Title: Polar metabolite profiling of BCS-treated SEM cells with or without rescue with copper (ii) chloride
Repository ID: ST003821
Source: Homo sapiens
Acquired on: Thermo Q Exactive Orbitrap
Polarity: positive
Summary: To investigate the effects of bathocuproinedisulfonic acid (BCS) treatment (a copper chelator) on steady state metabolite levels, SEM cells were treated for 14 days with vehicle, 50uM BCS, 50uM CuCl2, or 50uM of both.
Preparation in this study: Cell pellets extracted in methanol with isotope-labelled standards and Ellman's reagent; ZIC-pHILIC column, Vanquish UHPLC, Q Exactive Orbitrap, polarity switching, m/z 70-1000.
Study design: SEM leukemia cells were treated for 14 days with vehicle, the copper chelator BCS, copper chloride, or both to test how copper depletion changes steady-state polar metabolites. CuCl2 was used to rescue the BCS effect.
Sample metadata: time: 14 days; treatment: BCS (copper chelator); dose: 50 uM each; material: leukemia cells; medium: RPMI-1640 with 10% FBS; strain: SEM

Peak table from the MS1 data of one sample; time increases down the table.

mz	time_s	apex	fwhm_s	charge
171.102	44	6.7e4	67	-
339.310	50	8.4e4	56	-
154.990	65	1.4e5	9	-
146.980	67	3.6e5	101	-
199.217	74	7.5e4	38	-
182.190	78	1.4e5	55	-
211.180	90	2.0e5	46	-
867.510	102	1.5e5	6	-
367.004	102	1.4e5	6	-
577.517	103	7.6e5	9	1
794.588	103	4.9e5	6	-
909.541	103	3.5e5	6	1
387.289	103	1.7e5	6	-
862.550	103	1.5e5	6	-
337.329	103	1.5e5	6	-
605.549	105	8.0e5	9	1
280.263	105	4.2e5	7	-
816.570	105	3.5e5	6	-
930.603	105	3.3e5	6	-
876.552	105	3.3e5	7	-
810.521	105	1.9e5	6	-
814.555	106	8.5e5	9	1
901.340	106	8.0e5	6	1
886.395	106	7.8e5	6	1
660.553	106	7.6e5	6	1
686.566	106	7.6e5	7	-
658.538	106	7.4e5	6	-
603.534	106	6.8e5	12	1
732.336	106	5.5e5	7	-
100.509	106	5.1e5	7	-
662.569	106	4.5e5	6	-
397.345	106	4.4e5	6	-
339.288	106	4.3e5	9	-
87.839	106	4.3e5	9	-
313.273	106	2.8e5	7	-
502.243	106	2.5e5	10	-
599.503	106	2.3e5	7	-
86.951	108	7.7e5	4	-
81.393	108	7.7e5	12	-
774.536	108	7.2e5	9	1
520.509	108	6.9e5	7	-
716.518	108	6.8e5	13	1
685.197	108	6.6e5	10	1
672.269	108	6.2e5	6	-
85.394	108	5.3e5	10	-
852.545	108	5.1e5	7	-
646.253	108	5.0e5	7	-
121.028	108	5.0e5	10	-
638.568	108	4.8e5	13	-
436.340	108	4.6e5	6	-
692.289	108	4.4e5	7	-
721.501	108	4.4e5	6	-
637.301	108	4.2e5	7	-
693.324	108	4.2e5	6	-
612.551	108	3.7e5	7	-
610.179	108	3.5e5	7	-
85.170	108	3.3e5	7	-
429.287	108	3.2e5	6	-
688.580	108	2.8e5	7	-
83.616	108	2.6e5	9	-
83.393	108	2.4e5	7	-
167.034	109	7.3e5	9	-
818.564	109	7.1e5	12	1
462.966	109	7.1e5	9	-
878.562	109	6.9e5	9	1
113.132	109	4.9e5	7	-
740.553	109	4.7e5	7	-
758.214	109	4.6e5	13	-
89.840	109	4.3e5	12	-
736.522	109	4.0e5	9	-
710.506	109	3.6e5	9	-
668.463	109	3.2e5	7	-
82.727	109	3.1e5	10	-
92.956	109	2.8e5	10	-
85.505	109	2.8e5	7	-
261.148	109	2.5e5	6	-
90.177	111	7.7e5	13	-
466.174	111	7.2e5	13	-
92.732	111	7.0e5	10	-
92.508	111	6.8e5	12	-
87.062	111	6.6e5	10	-
866.032	111	5.9e5	7	-
700.566	111	5.7e5	10	-
702.536	111	5.6e5	7	-
828.548	111	5.5e5	7	-
864.633	111	4.9e5	17	-
438.971	111	4.8e5	9	-
354.335	111	4.2e5	12	-
85.842	111	3.8e5	9	-
738.503	111	3.1e5	9	-
870.988	112	7.9e5	7	-
87.175	112	7.7e5	6	-
81.505	112	7.5e5	12	-
730.569	112	7.3e5	12	1
477.083	112	7.2e5	13	-
84.396	112	6.7e5	10	-
825.614	112	6.1e5	7	1
759.214	112	4.5e5	9	1
89.729	112	4.4e5	10	-
392.253	112	4.3e5	7	-
295.226	112	4.2e5	13	-
84.731	112	4.1e5	7	-
92.844	112	4.0e5	7	-
86.727	112	3.9e5	7	-
84.283	112	3.2e5	10	-
297.241	112	2.7e5	10	-
728.517	114	7.5e5	9	-
421.316	114	7.4e5	10	-
87.397	114	7.2e5	16	-
352.320	114	6.7e5	10	-
82.951	114	6.3e5	17	-
336.325	114	6.2e5	25	-
321.241	114	6.2e5	13	-
221.117	114	5.7e5	9	-
742.570	114	4.8e5	17	-
281.174	114	4.7e5	16	-
78.503	114	4.0e5	15	-
714.538	114	3.8e5	6	-
728.553	114	3.7e5	13	-
251.000	114	3.6e5	10	-
279.231	114	3.6e5	13	-
81.729	114	2.9e5	12	-
87.734	115	7.9e5	16	-
549.978	115	7.7e5	9	-
284.221	115	7.2e5	10	-
717.556	115	7.1e5	13	-
207.174	115	7.1e5	10	-
811.663	115	6.9e5	15	-
824.609	115	6.9e5	15	-
159.065	115	6.3e5	9	-
81.618	115	6.2e5	15	-
295.189	115	6.0e5	10	-
387.192	115	6.0e5	7	-
277.215	115	5.6e5	10	-
771.600	115	5.3e5	13	-
556.301	115	5.2e5	10	-
331.001	115	5.1e5	15	-
209.117	115	5.1e5	7	-
305.247	115	4.8e5	9	-
785.643	115	4.4e5	25	-
307.226	115	4.2e5	10	-
255.122	115	4.2e5	10	-
339.215	115	4.2e5	10	-
277.179	115	4.1e5	25	-
337.237	115	3.9e5	13	-
692.516	115	3.7e5	12	-
237.112	115	3.5e5	10	-
306.125	115	3.5e5	7	-
282.206	115	3.4e5	9	-
86.066	115	2.7e5	9	-
305.210	117	7.3e5	10	-
293.211	117	7.1e5	12	-
233.153	117	7.0e5	10	-
477.379	117	5.9e5	16	-
678.499	117	5.8e5	13	-
249.185	117	5.1e5	10	-
476.090	117	5.0e5	13	-
287.236	117	4.4e5	9	-
292.109	117	4.2e5	6	-
169.122	117	3.6e5	21	-
729.586	117	3.4e5	16	-
307.190	117	3.3e5	12	-
841.640	117	3.3e5	9	-
84.732	117	3.2e5	15	-
137.096	117	3.0e5	28	-
364.195	117	3.0e5	7	-
303.231	118	7.7e5	15	-
748.609	118	7.0e5	22	-
263.164	118	6.7e5	10	-
384.294	118	5.2e5	9	-
554.285	118	4.8e5	12	-
125.000	118	4.8e5	20	-
309.205	118	4.7e5	18	-
323.221	118	4.1e5	7	-
293.195	118	3.9e5	7	-
289.216	118	3.8e5	7	-
213.148	118	3.7e5	16	-
281.139	118	3.0e5	28	-
251.200	118	2.9e5	7	-
301.179	118	2.7e5	12	-
269.211	118	2.4e5	7	-
209.060	119	8.6e5	9	-
335.221	119	6.9e5	16	-
209.153	119	6.9e5	15	-
316.210	119	6.8e5	9	-
550.351	119	6.6e5	9	-
233.174	119	6.1e5	9	-
247.169	119	5.5e5	10	-
78.285	119	5.4e5	15	-
278.094	119	5.0e5	7	-
255.159	119	4.8e5	10	-
501.114	119	3.9e5	10	-
345.204	119	3.8e5	10	-
139.112	119	3.5e5	25	-
269.138	119	3.4e5	6	-
352.247	119	3.3e5	13	-
123.117	119	3.2e5	24	-
349.200	119	3.1e5	18	-
133.101	119	3.0e5	21	-
301.215	121	8.3e5	18	-
